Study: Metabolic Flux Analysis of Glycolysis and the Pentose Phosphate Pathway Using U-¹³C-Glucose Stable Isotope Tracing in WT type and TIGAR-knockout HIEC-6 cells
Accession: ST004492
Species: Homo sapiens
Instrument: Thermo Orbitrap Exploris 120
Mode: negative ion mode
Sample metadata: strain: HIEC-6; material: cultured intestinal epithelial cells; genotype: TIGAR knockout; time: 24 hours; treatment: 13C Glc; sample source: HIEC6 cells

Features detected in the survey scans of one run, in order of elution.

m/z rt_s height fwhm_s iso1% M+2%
376.012 320 3.2e5 2 - -
543.040 320 2.9e5 2 - -
237.091 320 2.8e5 3 - -
196.895 320 2.8e5 3 - -
138.969 320 2.4e5 3 - -
265.148 320 2.1e5 3 - -
142.944 320 2.1e5 2 - -
112.012 320 2.1e5 2 - -
111.009 320 1.0e6 3 - -
337.063 320 8.3e5 3 19 24
321.101 320 6.1e5 2 - -
359.045 320 5.5e5 3 - -
341.076 320 5.5e5 3 - -
211.028 320 5.1e5 2 - -
371.001 320 5.0e5 3 - -
355.033 320 3.6e5 2 - -
203.056 320 3.3e5 2 - -
133.014 320 3.3e5 4 - -
83.931 320 3.0e5 2 - -
228.945 320 2.9e5 3 - -
109.934 320 2.6e5 2 - -
140.956 320 2.6e5 3 - -
219.974 320 2.2e5 2 - -
545.048 320 2.1e5 2 41 61
221.077 320 2.2e6 2 9 -
132.030 320 1.8e6 1 - -
372.963 320 1.7e6 2 13 -
223.084 320 1.2e6 2 22 -
168.989 320 5.7e5 7 - -
228.961 320 5.7e5 3 22 -
361.052 320 3.7e5 3 - -
92.034 320 3.4e5 8 - -
134.037 320 3.1e5 1 - -
542.042 320 2.1e5 2 - -
298.130 320 2.1e5 4 - -
226.094 320 2.1e5 2 - -
321.002 321 9.6e5 2 - -
88.040 321 8.1e5 1 - -
225.091 321 3.8e5 2 - -
323.009 321 3.7e5 2 - -
